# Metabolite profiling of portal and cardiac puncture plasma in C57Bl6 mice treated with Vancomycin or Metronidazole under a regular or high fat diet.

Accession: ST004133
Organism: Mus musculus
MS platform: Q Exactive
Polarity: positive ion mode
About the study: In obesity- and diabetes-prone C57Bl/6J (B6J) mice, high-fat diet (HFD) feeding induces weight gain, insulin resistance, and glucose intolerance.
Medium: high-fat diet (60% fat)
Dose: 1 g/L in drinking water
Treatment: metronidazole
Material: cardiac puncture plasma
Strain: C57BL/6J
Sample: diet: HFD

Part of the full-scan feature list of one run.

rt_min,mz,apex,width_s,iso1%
2.52,258.058,4.0e6,7,11
2.65,172.071,1.5e7,11,-
2.78,174.050,3.4e6,3,-
2.83,174.050,4.1e6,4,-
2.85,127.049,6.2e6,21,-
2.85,217.055,5.5e6,18,-
2.89,174.050,3.9e6,3,6
2.96,220.116,5.4e6,19,-
3.14,245.075,7.0e6,22,-
3.14,113.034,2.2e7,22,5
3.24,687.467,5.1e6,29,-
3.26,686.463,1.3e7,30,-
3.36,616.171,1.3e7,9,39
3.36,670.178,4.7e6,11,-
3.39,669.174,1.1e7,11,-
3.39,124.086,4.1e6,13,-
3.39,671.172,3.8e6,10,41
3.50,159.050,5.9e6,4,-
3.53,159.050,6.6e6,2,-
3.56,159.050,8.6e6,2,-
3.58,159.050,9.4e6,1,-
3.58,153.040,4.0e6,2,-
3.60,159.050,1.0e7,2,-
3.61,153.040,6.7e6,2,-
3.63,159.050,1.0e7,1,5
3.65,153.040,1.0e7,2,-
3.66,159.050,9.4e6,2,-
3.72,124.058,3.3e6,11,-
3.72,123.055,4.7e7,11,0
3.77,153.040,1.6e7,8,-
3.79,153.040,1.9e7,3,5
3.84,153.040,1.6e7,3,-
3.94,151.096,3.5e6,17,-
4.01,139.049,4.9e6,9,7
4.06,250.092,8.1e6,12,-
4.08,115.050,3.0e7,1,-
4.14,134.063,6.1e6,7,-
4.14,116.053,3.2e6,1,-
4.16,133.060,1.2e8,8,0
4.16,115.050,7.1e7,8,4
4.16,90.054,2.1e7,8,-
4.19,473.836,3.6e6,11,-
4.19,479.830,3.3e6,11,-
4.20,475.834,1.0e7,11,9
4.25,141.017,7.6e6,9,6
4.26,195.122,6.0e6,12,8
4.28,245.075,8.2e6,10,-
4.31,153.065,5.6e6,7,8
4.41,173.066,4.9e6,7,5
4.49,139.049,3.9e6,2,-
4.54,139.049,7.1e6,4,7
4.65,79.021,4.6e6,1,-
4.67,81.016,5.7e6,1,-
4.67,244.062,4.5e6,12,11
4.67,130.158,3.2e6,13,8
4.68,79.021,3.4e8,1,-
4.70,79.021,1.9e9,2,-
4.71,126.021,3.1e6,2,-
4.72,81.016,1.5e8,2,-
4.72,80.020,2.5e7,2,-
4.73,74.096,4.7e6,6,-
4.74,79.021,3.4e9,3,-
4.74,81.016,1.8e8,2,-
4.74,80.020,2.9e7,1,-
4.75,158.034,4.9e6,9,-
4.76,79.021,3.4e9,1,-
4.78,79.021,3.6e9,1,2
4.78,157.034,3.2e8,6,4
4.78,80.020,3.2e7,6,-
4.79,79.021,3.4e9,2,2
4.80,120.047,5.5e6,14,-
4.82,159.030,2.5e7,3,-
4.82,81.025,7.5e6,1,-
4.82,79.021,3.2e9,1,-
4.83,79.021,2.9e9,1,-
4.84,81.025,7.7e6,2,-
4.86,137.045,2.3e8,1,-
4.86,80.020,2.3e7,5,-
4.86,79.019,1.6e7,4,-
4.88,81.016,1.2e8,2,-
4.88,159.027,3.6e7,6,5
4.90,79.021,1.9e9,2,-
4.91,273.082,8.3e6,5,13
4.92,137.045,5.4e8,6,5
4.92,138.042,7.4e6,8,6
4.93,79.021,1.4e9,3,-
4.94,80.024,2.6e7,5,-
4.94,180.085,7.5e6,8,-
4.96,291.067,6.7e6,3,-
4.96,198.096,2.0e7,9,8
4.97,137.045,4.1e8,2,-
4.98,203.051,3.7e7,10,7
4.98,269.086,6.5e7,6,12
4.99,153.065,3.8e7,5,8
5.00,79.021,5.7e8,1,-
5.01,80.020,6.2e6,5,-
5.02,627.529,1.4e7,4,49
5.02,80.020,3.8e6,1,-
5.05,79.021,4.8e8,5,-
5.05,81.017,1.9e7,2,-
